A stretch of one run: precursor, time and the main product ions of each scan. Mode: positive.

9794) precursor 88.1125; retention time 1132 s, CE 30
55.0554 83
56.0503 50
56.9432 59
60.0818 62
70.0658 999
72.9989 116

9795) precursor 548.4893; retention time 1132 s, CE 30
199.0451 140
363.2769 999
364.2770 126
377.2896 87
379.2714 125
419.3408 607
440.1789 80
475.4017 86
485.1238 71
503.1322 134

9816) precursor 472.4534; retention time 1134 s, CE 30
55.0087 415
99.0500 404
121.0001 456
202.9284 508
308.8089 561
336.8026 999

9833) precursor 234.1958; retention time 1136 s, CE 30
58.0660 386
188.1072 181
189.1387 152
190.1226 493
197.8916 39
201.8660 47
213.8870 42
217.1063 40
219.8753 51
234.1976 999

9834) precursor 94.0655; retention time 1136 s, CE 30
53.0395 42
61.0293 20
67.0552 33
94.0657 999

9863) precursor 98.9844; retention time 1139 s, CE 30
55.0552 9
58.0660 8
70.0658 13
71.0500 7
80.9746 7
83.0862 6
98.9846 999

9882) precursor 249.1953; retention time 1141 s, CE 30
58.0659 63
203.1534 47
204.1375 999
205.1425 56
249.1979 177

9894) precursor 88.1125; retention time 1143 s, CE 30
56.0503 54
56.9432 82
70.0663 999
72.9987 125

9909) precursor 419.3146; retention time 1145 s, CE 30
57.0710 478
69.9796 54
71.0864 999
85.1018 605
149.0233 849
150.0274 46
258.9026 70

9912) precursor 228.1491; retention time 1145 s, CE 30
57.0709 22
58.0660 31
83.0862 26
88.0763 22
95.0863 38
97.1018 20
109.1015 32
135.1177 19
186.9286 31
228.1478 999

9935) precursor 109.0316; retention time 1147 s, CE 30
67.0553 999
80.0503 221
81.0708 387

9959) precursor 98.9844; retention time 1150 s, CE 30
55.0552 10
58.0660 8
70.0657 9
71.0500 7
80.9746 6
98.9846 999

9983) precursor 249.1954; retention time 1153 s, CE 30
58.0660 189
84.9605 52
104.9632 90
161.0968 66
192.9103 56
203.1562 56
204.1374 999
205.1370 51
220.9055 51

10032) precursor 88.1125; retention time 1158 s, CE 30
56.0505 59
56.9431 51
70.0663 999
72.9989 118

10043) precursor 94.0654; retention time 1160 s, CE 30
53.0395 56
61.0293 45
67.0552 104
74.0506 33
91.0544 34
94.0657 999

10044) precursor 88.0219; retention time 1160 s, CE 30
56.0503 51
56.9431 41
70.0663 999
72.9988 122

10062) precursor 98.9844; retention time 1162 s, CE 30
55.0552 5
56.9432 6
70.0663 5
71.0500 7
83.0862 7
98.9846 999

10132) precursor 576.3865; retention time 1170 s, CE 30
83.0913 139
164.9301 160
209.0373 124
220.9928 390
239.0057 173
399.2064 558
417.2148 275
455.2626 999
456.2681 148
462.7420 120

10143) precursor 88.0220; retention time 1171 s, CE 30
56.0502 43
70.0663 999
72.9988 118

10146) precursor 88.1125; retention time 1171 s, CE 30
56.0503 41
70.0662 999
72.9988 109

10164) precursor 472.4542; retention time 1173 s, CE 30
72.0099 502
73.0722 510
100.1103 495
101.9020 485
114.8462 517
165.0406 517
314.0051 578
318.7930 999
336.8026 826
347.1109 533

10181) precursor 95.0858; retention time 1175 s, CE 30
55.0552 255
67.0553 999
72.0162 173
95.0863 971

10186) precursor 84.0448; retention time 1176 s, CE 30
55.0552 128
56.0503 199
71.9525 51
84.0448 999

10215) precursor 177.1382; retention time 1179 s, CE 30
84.9604 29
88.0222 27
100.9592 51
116.9529 61
117.9595 52
119.9752 46
134.0970 259
145.9536 27
149.0231 31
177.1380 999

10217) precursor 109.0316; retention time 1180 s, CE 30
55.0552 122
65.9347 99
67.0553 999
69.0626 116
77.9651 93
80.0503 139
81.0708 349
93.0581 118

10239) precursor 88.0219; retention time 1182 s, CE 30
56.0507 45
70.0663 999
72.9988 89

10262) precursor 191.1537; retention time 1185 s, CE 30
57.0710 43
93.0375 34
127.9568 29
128.9510 33
135.0832 23
145.9669 72
148.1128 209
163.9779 30
177.9566 48
191.1536 999

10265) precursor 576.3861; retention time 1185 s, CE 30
88.9713 89
94.9309 84
164.9301 184
220.9922 487
239.0057 198
277.0554 150
399.1993 487
417.2148 220
455.2623 999
473.2755 196

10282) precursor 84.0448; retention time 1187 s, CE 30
55.0552 129
56.0503 273
56.9656 40
71.9531 31
84.0448 999

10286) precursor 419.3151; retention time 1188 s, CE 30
57.0710 439
71.0864 999
85.1019 460
149.0234 748

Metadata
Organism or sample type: Homo sapiens
Instrument: Agilent 6545 QTOF
Preparation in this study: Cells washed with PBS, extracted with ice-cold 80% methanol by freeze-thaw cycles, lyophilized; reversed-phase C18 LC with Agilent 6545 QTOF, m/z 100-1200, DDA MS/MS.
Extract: 80% methanol
Material: breast cancer cells
Genotype: control (empty vector)
Strain: MDA-MB-231
Sample: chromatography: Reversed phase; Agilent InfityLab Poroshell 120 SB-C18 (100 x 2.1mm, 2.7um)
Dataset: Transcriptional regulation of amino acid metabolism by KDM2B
